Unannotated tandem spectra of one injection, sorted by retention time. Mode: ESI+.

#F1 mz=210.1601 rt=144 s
142.0974, int 100.0; 69.0705, int 14.9; 72.0813, int 14.3; 143.1013, int 13.5; 114.1027, int 5.1; 210.1598, int 3.5

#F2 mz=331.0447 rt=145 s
299.0190, int 100.0; 331.0453, int 56.7; 316.0218, int 47.1; 271.0242, int 14.8; 300.0232, int 10.2; 63.9859, int 6.3; 317.0262, int 3.5; 114.0917, int 2.7; 300.9978, int 2.3; 315.0139, int 2.2

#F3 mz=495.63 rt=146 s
193.0860, int 100.0; 211.0965, int 79.2; 167.0703, int 10.2; 114.0917, int 7.0; 165.0909, int 6.6; 133.0647, int 6.1; 192.0782, int 5.9; 179.0702, int 5.1; 105.0702, int 4.7; 181.0857, int 4.5; 151.0755, int 4.4; 209.0810, int 4.4; 194.0911, int 3.2; 165.0176, int 2.9; 137.0596, int 2.8; 178.0629, int 2.7; 150.0675, int 2.4

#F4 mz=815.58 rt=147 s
815.5802, int 100.0; 665.4879, int 1.0; 584.5256, int 0.9; 800.2814, int 0.9; 534.0115, int 0.8; 354.9428, int 0.7; 163.1458, int 0.7; 154.1471, int 0.6

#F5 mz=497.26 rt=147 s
193.0857, int 100.0; 211.0962, int 68.3; 194.0892, int 19.5; 212.0997, int 15.6; 167.0702, int 8.7; 133.0647, int 8.0; 165.0910, int 7.5; 192.0779, int 6.2; 105.0700, int 5.6; 151.0752, int 5.1; 179.0700, int 4.6; 181.0858, int 4.2; 209.0808, int 3.7; 219.0646, int 3.7; 178.0623, int 3.4; 114.0915, int 3.3; 150.0673, int 3.1; 137.0595, int 3.1; 123.0800, int 2.3; 223.0953, int 2.1

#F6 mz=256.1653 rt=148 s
86.0352, int 100.0; 154.0972, int 44.2; 156.0765, int 37.5; 69.0704, int 33.2; 188.1026, int 21.0; 256.1651, int 6.4; 100.0871, int 3.7; 101.0599, int 2.2

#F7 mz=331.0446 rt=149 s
299.0183, int 100.0; 331.0445, int 55.9; 316.0210, int 52.9; 271.0234, int 15.0; 300.0224, int 9.2; 317.0240, int 3.8; 63.9186, int 2.7; 315.0136, int 2.5; 253.0120, int 2.3; 300.9974, int 2.0

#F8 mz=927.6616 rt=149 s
927.6612, int 100.0

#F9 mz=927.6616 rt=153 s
927.6605, int 100.0; 64.4288, int 1.9

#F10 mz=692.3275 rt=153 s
167.0700, int 100.0; 211.0961, int 27.6; 181.0855, int 24.1; 149.0595, int 13.7; 177.0543, int 12.9; 193.0857, int 11.1; 209.0805, int 10.9; 168.0733, int 4.0; 121.0647, int 3.8; 93.0337, int 3.2; 153.0908, int 3.2; 163.0386, int 3.1; 191.0703, int 2.1

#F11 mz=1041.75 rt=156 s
1041.7482, int 100.0; 1040.7457, int 88.2

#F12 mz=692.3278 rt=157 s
167.0699, int 100.0; 211.0961, int 28.6; 181.0855, int 24.8; 149.0594, int 14.5; 209.0804, int 12.0; 177.0543, int 11.5; 193.0857, int 10.8; 168.0733, int 4.2; 121.0647, int 3.5; 153.0906, int 3.2; 93.0338, int 3.0; 163.0389, int 2.6; 161.0590, int 2.4; 191.0692, int 2.1; 63.9176, int 2.1

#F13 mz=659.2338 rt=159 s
153.0180, int 100.0; 137.0595, int 37.3; 191.0699, int 11.0; 151.0386, int 7.9; 161.0597, int 7.4; 171.0285, int 5.4; 177.0542, int 5.4; 175.0747, int 5.3; 229.0855, int 5.2; 187.0747, int 5.0; 85.0288, int 4.9; 133.0645, int 4.9; 114.0911, int 4.7; 163.0747, int 4.4; 181.0492, int 3.8; 151.0748, int 3.8; 154.0216, int 3.7; 189.0906, int 3.5; 201.0907, int 3.4; 255.0503, int 3.2; 193.0851, int 3.0

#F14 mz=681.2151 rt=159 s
681.2150, int 100.0; 337.0529, int 22.1; 159.0415, int 20.6; 367.1524, int 17.4; 114.0912, int 14.8; 366.1445, int 11.2; 351.1197, int 11.0; 474.1133, int 2.8; 153.0175, int 2.5; 341.2438, int 2.1; 219.7645, int 2.0; 208.8675, int 1.9; 200.1311, int 1.9; 85.9840, int 1.8

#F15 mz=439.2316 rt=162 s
439.2302, int 100.0; 369.1883, int 18.2; 114.0916, int 8.0; 259.1669, int 6.6; 277.1770, int 6.4; 203.0521, int 4.3; 370.1927, int 2.3; 261.1820, int 1.2; 96.0811, int 0.7; 186.0495, int 0.7; 228.1594, int 0.7; 369.2344, int 0.7; 278.1823, int 0.6; 169.0476, int 0.6; 313.0143, int 0.6; 69.0705, int 0.5; 209.1641, int 0.5

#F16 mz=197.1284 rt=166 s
69.0703, int 100.0; 129.0656, int 95.3; 86.0603, int 68.6; 69.0340, int 6.3; 58.0657, int 4.2; 179.1062, int 3.5; 70.0737, int 3.3; 130.0693, int 2.7; 197.1309, int 2.5; 135.1166, int 2.1

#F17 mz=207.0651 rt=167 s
119.0491, int 100.0; 147.0437, int 96.0; 175.0387, int 84.5; 91.0545, int 39.5; 207.0649, int 24.1; 192.0410, int 15.3; 179.0698, int 12.7; 157.0394, int 12.3; 149.0959, int 11.4; 147.1165, int 10.8; 184.9689, int 8.4; 105.0702, int 8.0; 63.9548, int 7.1; 176.0418, int 6.9; 119.0855, int 6.6; 189.1264, int 6.0; 120.0524, int 5.3; 123.0804, int 5.2; 163.1119, int 5.0; 107.0856, int 5.0; 151.0752, int 4.4; 177.1272, int 4.4

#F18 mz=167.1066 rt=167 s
107.0856, int 100.0; 149.0957, int 28.8; 121.1011, int 26.9; 167.1063, int 25.6; 93.0701, int 21.9; 79.0546, int 19.0; 69.0704, int 14.6; 139.1115, int 12.4; 83.0495, int 11.8; 105.0700, int 9.5; 95.0857, int 8.1; 97.0650, int 7.6; 131.0853, int 6.6; 123.0804, int 6.4; 55.0548, int 5.3; 81.0702, int 5.2; 111.0440, int 4.9; 108.0889, int 4.0; 125.0596, int 3.7; 157.0102, int 3.6; 71.0496, int 3.5; 91.0546, int 3.4

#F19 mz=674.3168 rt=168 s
327.1221, int 100.0; 359.1483, int 45.2; 153.0542, int 34.9; 313.1064, int 23.3; 253.0847, int 15.6; 328.1278, int 15.3; 299.1265, int 15.2; 341.1375, int 14.8; 331.1530, int 12.4; 309.1110, int 11.7; 281.1168, int 11.5; 253.1219, int 10.3; 313.1423, int 9.1; 209.0805, int 8.9; 310.1172, int 7.9; 181.0856, int 7.6; 192.0769, int 7.1; 178.0621, int 6.9; 153.0179, int 6.4; 281.0814, int 4.4; 360.1527, int 4.4; 125.0596, int 4.3

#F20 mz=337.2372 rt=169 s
319.2261, int 100.0; 151.1116, int 45.7; 95.0858, int 25.2; 283.2052, int 24.4; 191.1063, int 21.8; 109.1012, int 17.2; 301.2159, int 15.0; 114.0917, int 13.9; 81.0703, int 13.8; 69.0703, int 13.0; 209.1170, int 11.7; 337.2365, int 11.4; 123.1169, int 10.7; 121.1012, int 9.9; 111.1169, int 9.7; 137.0957, int 9.1; 205.1221, int 7.8; 320.2286, int 7.6; 107.0856, int 7.3; 225.1628, int 7.1; 265.1950, int 6.9; 133.1010, int 6.9

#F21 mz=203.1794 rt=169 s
203.1791, int 100.0; 147.1166, int 61.9; 95.0857, int 59.0; 107.0856, int 30.6; 109.1013, int 30.1; 119.0855, int 27.6; 133.1009, int 27.0; 81.0702, int 24.6; 121.1011, int 22.9; 105.0701, int 22.3; 161.1324, int 20.9; 93.0702, int 12.0; 84.9600, int 11.8; 175.1470, int 11.3; 123.1166, int 9.2; 69.0702, int 8.0; 91.0544, int 6.6; 67.0546, int 6.4; 148.1197, int 3.5; 55.0547, int 3.3; 135.1163, int 2.8; 96.0891, int 2.4

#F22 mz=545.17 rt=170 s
140.0815, int 100.0; 88.0508, int 91.5; 208.1440, int 47.1; 123.0790, int 45.1; 124.0870, int 39.2; 192.1490, int 34.4; 177.0543, int 33.9; 191.0699, int 33.4; 69.0703, int 24.4; 317.0836, int 23.6; 203.0698, int 22.6; 191.1412, int 21.8; 460.1344, int 18.9; 346.1752, int 16.8; 512.2022, int 12.4; 444.1395, int 11.2; 545.1623, int 10.9; 156.1125, int 10.7; 141.0852, int 9.4; 262.0817, int 8.9; 100.0508, int 8.3; 145.0282, int 7.6

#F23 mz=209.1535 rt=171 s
165.1273, int 100.0; 209.1534, int 19.1; 203.9382, int 16.5; 121.1013, int 12.3; 123.0803, int 10.0; 107.0858, int 9.9; 81.0339, int 9.7; 109.0651, int 9.5; 149.0960, int 8.1; 69.0340, int 8.1; 123.1168, int 7.8; 185.9276, int 7.7; 166.1306, int 7.6; 95.0494, int 6.7; 149.1325, int 6.5; 151.1114, int 5.9; 95.0859, int 5.7; 69.0704, int 4.9; 137.0957, int 4.4; 191.1432, int 4.1; 81.0704, int 4.1; 142.0974, int 3.5

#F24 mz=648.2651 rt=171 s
193.0857, int 100.0; 161.0595, int 63.3; 133.0647, int 13.8; 105.0701, int 7.4; 194.0893, int 6.1; 165.0908, int 3.9; 153.0180, int 3.7; 209.0805, int 3.5; 178.0623, int 3.4; 181.0857, int 2.8; 162.0628, int 2.7; 192.0782, int 2.7; 150.0675, int 2.1

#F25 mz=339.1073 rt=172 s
177.0543, int 100.0; 145.0281, int 38.3; 81.0339, int 15.4; 63.9300, int 12.4; 114.0913, int 10.0; 85.0287, int 6.6; 69.0340, int 5.7; 270.1440, int 5.3; 109.0283, int 5.2; 252.1339, int 4.9; 178.0578, int 3.9; 69.0704, int 3.5

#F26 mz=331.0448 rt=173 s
299.0182, int 100.0; 331.0442, int 56.4; 316.0208, int 51.8; 271.0232, int 15.3; 300.0223, int 9.4; 315.0131, int 7.1; 317.0240, int 3.7; 114.0913, int 2.5; 253.0122, int 2.0

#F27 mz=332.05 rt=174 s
299.0180, int 100.0; 316.0206, int 54.2; 300.0216, int 35.7; 332.0474, int 20.2; 317.0239, int 18.1; 271.0230, int 17.6; 272.0265, int 4.7; 253.0124, int 3.3; 301.0256, int 2.8; 300.9965, int 2.7; 283.9948, int 2.2

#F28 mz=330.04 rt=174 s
299.0183, int 100.0; 316.0208, int 51.8; 315.0131, int 30.4; 330.0366, int 22.2; 271.0233, int 14.3; 114.0915, int 3.5; 287.0179, int 2.5; 300.0257, int 2.0; 253.0125, int 2.0

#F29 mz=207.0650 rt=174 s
119.0492, int 100.0; 175.0387, int 89.3; 147.0438, int 84.4; 91.0545, int 35.8; 207.0650, int 22.8; 149.0961, int 15.6; 192.0417, int 14.7; 179.0699, int 11.1; 157.0392, int 10.9; 123.0805, int 10.0; 184.9688, int 9.6; 95.0860, int 7.0; 189.1272, int 5.8; 107.0858, int 5.8; 147.1167, int 5.7; 119.0855, int 5.3; 176.0427, int 5.3; 115.9642, int 5.2; 120.0525, int 4.7; 85.0289, int 4.3; 148.0470, int 4.3; 164.0465, int 4.2

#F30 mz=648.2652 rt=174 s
193.0858, int 100.0; 161.0595, int 63.5; 133.0648, int 14.1; 105.0701, int 7.1; 194.0890, int 5.4; 165.0909, int 5.1; 153.0179, int 4.7; 209.0807, int 4.0; 181.0858, int 3.9; 114.0914, int 3.0; 192.0780, int 2.9; 162.0627, int 2.9; 178.0625, int 2.7; 581.4017, int 2.6

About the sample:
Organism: Euphorbiaceae
Acquired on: Q-Exactive Plus
Study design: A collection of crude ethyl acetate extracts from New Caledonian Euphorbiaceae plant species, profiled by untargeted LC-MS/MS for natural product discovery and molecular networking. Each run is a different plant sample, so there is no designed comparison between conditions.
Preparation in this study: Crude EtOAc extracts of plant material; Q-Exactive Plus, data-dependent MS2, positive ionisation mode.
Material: plant crude extract
Method: Q-Exactive Plus, ddMS2, positive mode
Setting: New Caledonia
Extract: ethyl acetate
Data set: New Caledonian Euphorbiaceae part1
Tags: euphorbiaceae, new-caledonia
Accession: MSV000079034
